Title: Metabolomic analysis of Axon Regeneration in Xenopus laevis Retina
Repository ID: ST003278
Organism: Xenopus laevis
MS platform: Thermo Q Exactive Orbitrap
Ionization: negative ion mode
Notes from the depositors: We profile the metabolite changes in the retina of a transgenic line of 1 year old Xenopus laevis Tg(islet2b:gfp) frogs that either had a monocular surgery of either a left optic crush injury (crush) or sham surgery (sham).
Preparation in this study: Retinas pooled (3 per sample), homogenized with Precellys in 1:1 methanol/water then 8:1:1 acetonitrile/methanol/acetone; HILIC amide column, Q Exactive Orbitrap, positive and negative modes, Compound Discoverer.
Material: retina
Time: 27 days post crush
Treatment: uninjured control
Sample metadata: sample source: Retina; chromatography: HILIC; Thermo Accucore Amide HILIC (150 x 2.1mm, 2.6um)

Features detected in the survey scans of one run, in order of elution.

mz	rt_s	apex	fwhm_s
168.886	99	9.9e3	4
224.803	99	9.8e3	9
305.963	99	9.4e3	7
182.896	99	9.3e3	4
166.832	99	9.0e3	13
231.931	99	8.8e3	7
199.886	99	8.4e3	14
122.893	99	8.3e3	7
178.815	99	8.3e3	8
307.961	99	7.9e3	8
176.817	99	7.8e3	6
179.902	99	7.5e3	8
249.099	99	7.4e3	7
188.894	99	7.3e3	14
232.764	99	7.0e3	16
251.846	99	7.0e3	18
258.916	99	6.6e3	8
186.863	99	6.5e3	14
230.766	99	6.4e3	15
196.946	99	6.3e3	8
263.115	99	5.9e3	14
277.131	99	5.9e3	9
173.084	99	5.8e3	8
203.844	99	5.2e3	4
126.880	99	4.9e3	12
169.873	99	4.8e3	8
265.877	99	4.8e3	8
152.925	99	4.7e3	7
161.849	99	4.5e3	4
215.877	99	4.4e3	7
196.892	99	4.1e3	14
177.844	99	4.1e3	19
238.858	99	3.9e3	7
210.867	99	3.6e3	10
157.862	99	3.5e3	7
108.934	99	3.3e3	17
240.855	99	3.3e3	8
243.903	99	3.2e3	19
211.915	99	3.2e3	16
174.864	99	3.2e3	8
104.953	99	3.2e3	8
163.846	99	3.1e3	10
171.870	99	3.1e3	9
179.841	99	3.1e3	13
326.830	99	3.0e3	10
209.918	99	3.0e3	19
133.991	99	2.8e3	4
115.020	99	2.8e3	6
256.822	99	2.8e3	13
789.410	99	2.7e3	22
253.827	99	2.6e3	6
176.836	99	2.5e3	16
111.019	99	2.5e3	10
498.784	99	2.5e3	7
226.909	99	2.5e3	23
157.882	99	2.5e3	8
165.836	99	2.5e3	13
183.848	99	2.5e3	8
253.773	99	2.3e3	19
184.902	99	2.2e3	14
188.857	99	2.1e3	10
145.861	99	2.1e3	24
281.126	99	1.8e3	5
165.902	99	1.6e3	12
325.833	99	1.4e3	7
368.122	99	1.2e3	6
144.991	100	1.1e4	21
105.959	100	4.4e3	7
127.896	100	1.8e3	10
992.384	100	1.6e3	17
169.834	100	1.5e3	7
200.871	100	1.4e3	8
991.462	100	1.3e3	9
993.331	104	1.3e3	8
144.991	106	1.2e4	4
194.988	106	1.1e4	20
105.959	106	5.9e3	9
179.841	106	2.1e3	16
87.712	106	1.8e3	24
186.001	107	2.6e4	4
138.859	107	2.4e4	5
185.865	107	2.4e4	10
128.958	107	1.7e4	3
316.948	107	1.2e4	10
141.867	107	1.0e4	8
146.938	107	9.6e3	10
186.103	107	9.3e3	6
119.946	107	8.4e3	10
190.858	107	5.7e3	10
126.880	107	4.5e3	10
325.184	107	4.3e3	14
121.943	107	3.7e3	9
211.915	107	3.3e3	12
336.859	107	2.9e3	3
172.083	107	2.5e3	8
206.921	107	2.3e3	15
253.827	107	2.2e3	15
306.919	107	1.9e3	10
261.813	107	1.8e3	7
181.837	107	1.6e3	9
